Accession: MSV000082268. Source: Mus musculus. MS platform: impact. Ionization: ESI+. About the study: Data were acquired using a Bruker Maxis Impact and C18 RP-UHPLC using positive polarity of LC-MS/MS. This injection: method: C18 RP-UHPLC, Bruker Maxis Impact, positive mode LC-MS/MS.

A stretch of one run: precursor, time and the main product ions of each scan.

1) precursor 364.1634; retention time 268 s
<72.0791, 3>
<93.0687, 3>
<103.0514, 16>
<120.0778, 100>
<121.0829, 9>
<171.0733, 3>
<213.0930, 2>
<221.0922, 5>
<222.0990, 4>
<230.0954, 3>
<235.0871, 3>
<244.0973, 2>
<253.1045, 4>
<262.1183, 4>
<275.1227, 5>
<277.1118, 2>
<284.1304, 4>
<285.1237, 7>
<286.1111, 3>
<294.1254, 3>
<301.0765, 2>
<317.1324, 3>
<319.0927, 4>
<323.1367, 3>
<326.1393, 48>
<327.1436, 3>
<328.1323, 2>
<335.1494, 3>
<340.1370, 3>
<341.1454, 5>
<349.1423, 6>

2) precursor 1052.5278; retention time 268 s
<120.0780, 6>
<169.0942, 5>
<217.1300, 11>
<219.1455, 5>
<227.0985, 26>
<245.1239, 14>
<247.1401, 9>
<265.1495, 6>
<316.1595, 10>
<318.1755, 11>
<326.1656, 33>
<327.1684, 6>
<415.2271, 9>
<471.2151, 15>
<472.2185, 4>
<473.2323, 7>
<491.2419, 100>
<492.2442, 27>
<493.2467, 4>
<534.2980, 8>
<542.2863, 4>
<562.2925, 16>
<563.2963, 6>
<570.2832, 19>
<571.2839, 6>
<638.3071, 6>
<641.3185, 4>
<735.3582, 82>
<736.3607, 38>
<737.3638, 9>
<788.3844, 9>
<806.3951, 23>
<807.3962, 10>
<887.4492, 15>
<888.4552, 9>
<1052.5270, 57>

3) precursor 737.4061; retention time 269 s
<70.0639, 10>
<110.0679, 10>
<171.0722, 7>
<183.1456, 65>
<184.1491, 8>
<189.0837, 16>
<211.1398, 56>
<212.1439, 7>
<217.0777, 36>
<223.1509, 6>
<245.1808, 20>
<251.1448, 12>
<316.1444, 12>
<342.2326, 100>
<343.2368, 23>
<365.1855, 7>
<405.1859, 7>
<445.1861, 8>
<461.2782, 9>
<461.7262, 13>
<462.2307, 7>
<494.2276, 7>
<510.2538, 10>
<510.7521, 6>
<552.7975, 6>
<559.2271, 8>
<566.7947, 11>
<567.2983, 6>
<607.3110, 8>
<615.3193, 20>
<615.8215, 18>
<616.3201, 6>
<671.8599, 5>
<672.3110, 13>
<672.3556, 5>
<706.3767, 7>

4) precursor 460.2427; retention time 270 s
<70.0622, 26>
<72.0780, 15>
<86.0936, 12>
<103.0514, 5>
<110.0716, 17>
<120.0785, 100>
<121.0811, 9>
<138.0611, 6>
<143.1124, 13>
<163.0738, 7>
<166.0607, 9>
<171.1084, 6>
<180.0980, 49>
<181.0990, 6>
<183.1477, 17>
<199.1044, 20>
<211.1440, 9>
<217.1303, 45>
<218.1313, 8>
<223.1541, 19>
<227.0991, 28>
<228.1057, 8>
<234.1219, 18>
<245.1234, 27>
<246.1259, 6>
<251.1479, 50>
<252.1457, 13>
<261.1288, 7>
<279.1427, 6>
<322.0906, 12>
<326.1642, 10>
<336.1000, 8>
<364.2277, 35>
<365.2264, 8>
<374.1670, 8>
<376.1905, 20>

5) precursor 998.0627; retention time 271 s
<101.0687, 25>
<136.0735, 19>
<183.1456, 12>
<197.1249, 10>
<211.1402, 20>
<230.1088, 16>
<231.1666, 20>
<249.1554, 45>
<258.1048, 47>
<259.1115, 9>
<277.1489, 23>
<292.1215, 17>
<324.2239, 11>
<405.2060, 77>
<406.2087, 20>
<421.1651, 17>
<441.2989, 43>
<442.3032, 12>
<506.2522, 13>
<534.2469, 66>
<535.2510, 18>
<615.8585, 11>
<672.9011, 9>
<730.3624, 17>
<730.9427, 19>
<731.3651, 11>
<731.4446, 10>
<843.4514, 23>
<844.4512, 9>
<882.4786, 14>
<882.9875, 21>
<898.5359, 11>
<900.4713, 9>
<939.0265, 15>
<939.5216, 12>
<998.0618, 100>

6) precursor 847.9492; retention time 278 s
<164.0711, 13>
<169.1307, 8>
<183.1457, 35>
<187.1405, 100>
<197.1247, 12>
<199.1045, 11>
<211.1392, 37>
<215.1347, 42>
<227.0988, 38>
<230.1082, 9>
<245.1808, 9>
<263.1386, 10>
<296.1920, 27>
<298.1707, 9>
<326.1650, 23>
<342.1745, 9>
<342.2331, 98>
<343.2366, 23>
<395.2602, 15>
<409.2030, 13>
<431.2060, 17>
<455.2555, 11>
<489.2293, 28>
<508.2704, 9>
<525.2954, 15>
<530.2738, 9>
<552.3669, 8>
<583.3147, 37>
<584.3131, 15>
<606.3528, 14>
<607.3451, 9>
<624.3582, 30>
<625.3610, 13>
<844.4725, 9>
<844.9750, 20>
<845.4772, 12>

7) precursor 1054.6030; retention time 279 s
<136.0728, 25>
<181.0941, 9>
<199.1771, 18>
<211.1407, 10>
<227.1714, 38>
<231.1666, 8>
<258.1040, 17>
<292.1244, 38>
<324.2225, 8>
<390.2327, 18>
<405.2062, 11>
<407.2579, 11>
<421.1653, 36>
<422.1677, 8>
<441.2998, 32>
<442.3012, 7>
<518.2889, 22>
<519.2884, 8>
<534.2468, 17>
<619.3359, 13>
<647.3285, 62>
<648.3329, 23>
<730.9416, 11>
<731.4405, 7>
<843.4447, 11>
<939.0226, 12>
<939.5214, 12>
<940.0245, 8>
<941.0220, 6>
<941.5210, 7>
<956.5300, 13>
<957.5338, 7>
<995.5629, 9>
<996.0643, 10>
<996.5678, 7>
<1054.6030, 100>

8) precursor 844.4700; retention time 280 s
<86.0930, 11>
<110.0677, 6>
<136.0727, 6>
<183.1452, 37>
<184.1507, 8>
<187.1400, 98>
<188.1439, 9>
<197.1260, 7>
<199.1772, 8>
<211.1400, 40>
<212.1432, 6>
<215.1352, 44>
<216.1370, 9>
<217.0746, 6>
<245.1808, 11>
<251.1459, 8>
<316.1790, 11>
<342.2329, 100>
<343.2359, 19>
<413.1987, 7>
<431.2064, 18>
<431.2679, 6>
<432.2715, 6>
<455.3185, 5>
<461.2802, 7>
<478.2668, 5>
<530.2732, 8>
<552.3680, 11>
<553.3708, 5>
<568.7904, 5>
<607.3082, 6>
<674.3574, 5>
<722.3832, 6>
<778.9275, 9>
<779.4246, 6>
<844.4725, 13>

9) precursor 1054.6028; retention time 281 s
<136.0726, 44>
<181.0937, 16>
<183.1461, 11>
<197.1257, 11>
<199.1766, 36>
<211.1399, 18>
<227.1716, 61>
<231.1658, 17>
<258.1032, 29>
<292.1242, 68>
<293.1270, 11>
<324.2217, 14>
<390.2325, 29>
<405.2049, 17>
<407.2588, 18>
<421.1646, 53>
<422.1682, 14>
<441.2995, 42>
<442.3011, 11>
<484.2701, 10>
<518.2887, 44>
<519.2856, 13>
<534.2462, 28>
<619.3331, 19>
<647.3284, 83>
<648.3311, 32>
<730.9399, 12>
<843.4451, 17>
<939.0217, 16>
<939.5248, 16>
<940.0247, 10>
<941.0195, 10>
<956.5269, 16>
<995.5602, 11>
<996.0668, 10>
<1054.6022, 100>

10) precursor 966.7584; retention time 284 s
<120.0758, 15>
<136.0715, 17>
<150.0559, 14>
<169.1300, 15>
<195.1105, 15>
<197.1248, 28>
<199.1041, 29>
<217.1317, 31>
<227.0989, 73>
<235.1392, 46>
<245.1245, 32>
<249.1222, 27>
<263.1346, 18>
<296.1917, 34>
<308.1910, 21>
<326.1650, 37>
<340.1559, 28>
<342.1727, 26>
<409.2379, 23>
<453.2355, 16>
<455.2567, 36>
<475.2143, 100>
<476.2172, 27>
<537.2947, 15>
<583.3139, 95>
<584.3167, 28>
<620.3289, 15>
<638.3393, 44>
<700.3495, 22>
<756.8867, 17>
<809.3995, 18>
<831.9033, 13>
<887.9552, 19>
<888.4514, 17>
<908.4731, 14>
<933.5365, 14>

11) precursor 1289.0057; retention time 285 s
<199.1043, 5>
<227.0990, 39>
<245.1235, 4>
<249.1229, 8>
<296.1920, 4>
<298.1717, 4>
<326.1660, 36>
<327.1673, 7>
<342.1749, 5>
<409.2391, 4>
<455.2567, 16>
<472.2835, 5>
<475.2145, 100>
<476.2168, 23>
<477.2147, 7>
<555.3204, 6>
<583.3140, 58>
<584.3169, 16>
<585.2618, 4>
<585.3188, 4>
<603.2747, 8>
<638.3399, 10>
<682.3818, 6>
<809.4024, 5>
<810.4158, 4>
<887.9510, 11>
<888.4567, 12>
<888.9557, 6>
<908.4742, 4>
<933.5258, 5>
<1032.5903, 13>
<1033.5988, 5>
<1057.5211, 24>
<1058.5239, 13>
<1059.5243, 7>
<1207.1279, 4>

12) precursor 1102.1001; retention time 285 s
<183.1431, 7>
<217.1329, 7>
<226.1124, 6>
<227.0986, 26>
<228.1016, 7>
<245.1196, 8>
<249.1215, 7>
<263.1327, 9>
<296.1919, 13>
<312.1524, 6>
<326.1665, 29>
<340.1586, 11>
<342.1802, 10>
<343.1641, 7>
<455.2535, 10>
<456.2655, 6>
<472.2817, 6>
<475.2139, 100>
<476.2173, 20>
<477.2174, 11>
<583.3105, 31>
<584.3192, 17>
<638.3370, 12>
<639.3360, 6>
<710.0291, 5>
<751.4180, 8>
<752.4355, 6>
<933.5409, 6>
<985.9586, 5>
<1032.5785, 8>
<1046.6135, 7>
<1047.6056, 9>
<1057.5260, 24>
<1058.5321, 19>
<1059.5317, 8>
<1060.5170, 5>

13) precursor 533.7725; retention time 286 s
<70.0648, 4>
<120.0781, 100>
<121.0824, 5>
<141.0983, 5>
<169.0947, 16>
<180.0982, 50>
<181.1031, 5>
<199.1036, 17>
<217.1302, 40>
<218.1342, 5>
<219.1456, 28>
<220.1501, 4>
<227.0987, 40>
<228.1011, 8>
<245.1232, 31>
<247.1420, 16>
<279.1679, 8>
<288.1646, 6>
<296.1587, 5>
<298.1673, 6>
<316.1620, 8>
<318.1782, 9>
<326.1664, 13>
<342.1758, 4>
<362.2242, 6>
<374.1671, 8>
<411.2102, 4>
<415.2254, 6>
<429.2228, 11>
<443.2258, 4>
<447.2351, 18>
<448.2418, 5>
<465.2438, 37>
<466.2527, 6>
<471.2160, 11>
<483.2547, 6>

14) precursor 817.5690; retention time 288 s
<145.0976, 1>
<147.1141, 1>
<159.1140, 5>
<161.1292, 3>
<173.1289, 2>
<175.1446, 1>
<181.1196, 1>
<193.1189, 1>
<195.1342, 1>
<207.1333, 1>
<213.1599, 1>
<245.1494, 1>
<247.1648, 1>
<273.1815, 1>
<313.2119, 2>
<319.2365, 2>
<337.2474, 10>
<338.2492, 3>
<343.2575, 3>
<345.2744, 1>
<353.2421, 1>
<355.2575, 100>
<356.2608, 27>
<357.2635, 3>
<371.2514, 1>
<373.2677, 57>
<374.2711, 16>
<375.2734, 2>
<391.2782, 3>

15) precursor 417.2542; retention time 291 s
<173.1288, 3>
<341.2378, 8>
<342.2420, 4>
<397.1959, 4>
<403.2196, 3>
<415.2103, 4>
<417.2540, 100>

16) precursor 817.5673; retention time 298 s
<86.0953, 2>
<115.0856, 2>
<120.0797, 3>
<159.1128, 6>
<161.1273, 3>
<173.1243, 3>
<175.1428, 2>
<187.1396, 3>
<193.1187, 3>
<195.1328, 2>
<199.1424, 2>
<201.1195, 2>
<207.1335, 3>
<211.1431, 2>
<226.1190, 2>
<241.1910, 1>
<319.2344, 3>
<320.2412, 2>
<337.2487, 15>
<338.2485, 5>
<343.2612, 2>
<345.2765, 2>
<353.2420, 2>
<355.2571, 100>
<356.2610, 26>
<357.2660, 4>
<371.2537, 4>
<373.2669, 76>
<374.2717, 18>
<375.2698, 4>
<389.2682, 2>
<391.2784, 19>
<392.2799, 6>

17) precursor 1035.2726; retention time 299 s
<86.0935, 8>
<104.0504, 8>
<120.0780, 39>
<159.1091, 15>
<187.1434, 12>
<212.1330, 12>
<217.0752, 9>
<226.1143, 16>
<231.1616, 11>
<295.1349, 11>
<296.1552, 20>
<313.1422, 13>
<323.1668, 49>
<367.2288, 16>
<382.2003, 11>
<392.1850, 54>
<393.1914, 13>
<394.2013, 14>
<395.2215, 24>
<410.1960, 32>
<411.2020, 10>
<463.2520, 10>
<491.2486, 22>
<492.2563, 9>
<493.2365, 8>
<509.2693, 14>
<543.3047, 15>
<640.3552, 100>
<641.3596, 23>
<645.3232, 9>
<673.3192, 12>
<787.4103, 11>
<809.3639, 12>
<922.4528, 11>
<942.4744, 15>
<942.8068, 14>

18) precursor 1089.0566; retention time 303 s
<120.0784, 13>
<159.1092, 11>
<187.1034, 9>
<187.1409, 29>
<212.1367, 12>
<215.1331, 10>
<226.1158, 12>
<231.1663, 9>
<278.1452, 8>
<295.1365, 13>
<296.1558, 10>
<323.1649, 42>
<324.1675, 8>
<367.2278, 7>
<377.2111, 7>
<382.2038, 8>
<392.1867, 50>
<393.1853, 12>
<395.2187, 13>
<410.1973, 31>
<411.1967, 7>
<412.2125, 9>
<431.2051, 7>
<481.2651, 7>
<491.2529, 37>
<492.2502, 10>
<509.2620, 11>
<526.2585, 14>
<543.3082, 15>
<640.3550, 100>
<641.3589, 32>
<642.3623, 7>
<673.3251, 11>
<787.4237, 10>
<1014.1876, 7>
<1014.5195, 7>

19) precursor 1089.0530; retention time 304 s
<120.0785, 18>
<159.1101, 10>
<187.1044, 11>
<187.1405, 25>
<212.1352, 14>
<215.1336, 15>
<226.1144, 8>
<231.1655, 9>
<278.1447, 8>
<295.1355, 12>
<295.1697, 9>
<296.1566, 9>
<313.1474, 8>
<323.1658, 39>
<324.1683, 6>
<367.2286, 7>
<382.2024, 8>
<392.1858, 52>
<393.1902, 10>
<394.1937, 6>
<395.2214, 18>
<410.1959, 33>
<411.1980, 7>
<491.2542, 38>
<492.2520, 10>
<509.2629, 10>
<526.2630, 16>
<527.2663, 8>
<543.3019, 18>
<640.3553, 100>
<641.3594, 35>
<642.3602, 6>
<673.3298, 12>
<674.3284, 7>
<787.4239, 7>
<1014.5221, 6>

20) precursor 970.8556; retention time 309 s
<86.0938, 34>
<136.0728, 46>
<169.1298, 43>
<171.0739, 17>
<183.1464, 54>
<197.1236, 34>
<211.1402, 49>
<219.0748, 37>
<231.1661, 100>
<247.0700, 35>
<258.1045, 31>
<292.1242, 30>
<324.2227, 14>
<332.1895, 21>
<339.1968, 89>
<340.1974, 15>
<344.1228, 50>
<405.2086, 15>
<410.2334, 58>
<421.1630, 34>
<441.2985, 42>
<445.2705, 15>
<457.2060, 17>
<461.2600, 16>
<510.7942, 16>
<517.8044, 16>
<557.3009, 28>
<585.2600, 17>
<615.8611, 21>
<656.2939, 42>
<670.3795, 36>
<730.9377, 33>
<731.4367, 20>
<783.4598, 26>
<803.3622, 34>
<916.4434, 32>

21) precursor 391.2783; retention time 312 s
<105.0682, 14>
<107.0826, 14>
<109.0983, 6>
<119.0826, 17>
<121.0986, 12>
<131.0817, 8>
<133.0981, 25>
<135.1127, 10>
<145.0975, 18>
<147.1138, 37>
<149.0928, 6>
<149.1281, 9>
<157.0997, 7>
<159.1128, 21>
<161.1291, 39>
<171.1133, 8>
<173.1296, 8>
<175.1452, 11>
<185.1281, 9>
<187.1434, 7>
<193.1187, 7>
<199.1453, 12>
<201.1597, 7>
<207.1339, 17>
<213.1609, 32>
<215.1752, 8>
<227.1391, 8>
<231.1703, 17>
<245.1490, 10>
<247.1636, 15>
<259.1640, 8>
<261.1811, 11>
<337.2477, 8>
<355.2575, 100>
<356.2592, 22>
<373.2691, 18>

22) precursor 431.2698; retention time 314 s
<147.1133, 2>
<163.1461, 2>
<173.1317, 3>
<199.1449, 3>
<211.1403, 2>
<355.2567, 12>
<356.2594, 7>
<357.2654, 7>
<411.2173, 6>
<429.2258, 7>
<431.2685, 100>

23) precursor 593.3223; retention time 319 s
<124.0732, 7>
<125.0766, 2>
<164.0658, 2>
<166.0824, 2>
<180.0987, 100>
<181.1016, 12>
<182.1031, 1>
<303.1651, 58>
<304.1694, 14>
<305.1709, 2>
<343.1594, 17>
<344.1666, 11>
<345.1668, 1>
<468.2411, 14>
<469.2448, 3>

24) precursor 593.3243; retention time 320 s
<124.0717, 5>
<164.0691, 1>
<166.0811, 1>
<180.0987, 100>
<181.1025, 10>
<303.1655, 40>
<304.1671, 7>
<305.1840, 2>
<343.1606, 5>
<344.1656, 4>
<345.1726, 4>
<468.2393, 3>
<469.2436, 1>
<470.2583, 8>
<471.2606, 2>

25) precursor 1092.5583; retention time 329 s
<120.0776, 25>
<146.1147, 24>
<159.1086, 14>
<183.1464, 11>
<187.1067, 11>
<187.1403, 37>
<195.1119, 11>
<212.1359, 24>
<215.1372, 20>
<226.1156, 13>
<295.1321, 17>
<295.1741, 13>
<296.1589, 11>
<323.1674, 64>
<382.2031, 16>
<392.1861, 100>
<393.1904, 20>
<394.1962, 13>
<395.2234, 26>
<407.1849, 20>
<410.1967, 38>
<411.1984, 12>
<463.2619, 16>
<491.2558, 46>
<509.2658, 15>
<526.2623, 30>
<527.2653, 14>
<543.3078, 12>
<640.3563, 56>
<641.3594, 21>
<654.3728, 48>
<655.3590, 24>
<656.3538, 12>
<673.3262, 21>
<886.4367, 11>
<1014.5258, 13>

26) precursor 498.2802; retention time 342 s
<126.0185, 5>
<137.0931, 6>
<149.0884, 13>
<165.0894, 100>
<166.0923, 17>
<203.1054, 7>
<346.1992, 5>

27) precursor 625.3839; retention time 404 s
<165.0876, 2>
<289.9373, 1>
<331.9514, 1>
<393.9653, 3>
<413.9672, 1>
<415.9707, 2>
<455.9818, 3>
<475.9883, 3>
<477.9830, 6>
<478.9866, 1>
<539.9989, 12>
<541.0034, 2>
<558.0099, 4>
<622.0215, 100>
<623.0230, 21>
<625.3837, 21>

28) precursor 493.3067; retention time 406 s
<150.0551, 7>
<165.0882, 6>
<179.0348, 5>
<256.2548, 5>
<355.2086, 8>
<493.3088, 100>

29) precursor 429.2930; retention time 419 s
<135.1155, 4>
<149.0089, 4>
<149.0936, 50>
<150.0981, 5>
<159.1150, 7>
<177.0848, 4>
<187.1368, 4>
<189.1232, 5>
<399.7753, 4>
<411.3220, 5>
<413.2313, 5>
<429.2929, 100>

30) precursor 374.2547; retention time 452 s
<81.0697, 3>
<93.0684, 4>
<95.0841, 8>
<105.0674, 4>
<107.0835, 4>
<109.0994, 8>
<112.0264, 18>
<119.0835, 4>
<121.0302, 4>
<121.0985, 3>
<123.1137, 4>
<130.9998, 39>
<133.0975, 8>
<135.1147, 5>
<137.1309, 3>
<147.1127, 5>
<149.0102, 42>
<149.1303, 3>
<151.1461, 3>
<167.0208, 21>
<175.1447, 3>
<197.1183, 6>
<206.1222, 6>
<223.0453, 11>
<243.1391, 3>
<245.2256, 3>
<263.2331, 13>
<264.2371, 3>
<319.1930, 19>
<320.1965, 3>
<337.2019, 100>
<337.2677, 6>
<338.2061, 21>
<341.1945, 3>
<355.2131, 12>
<356.2081, 3>
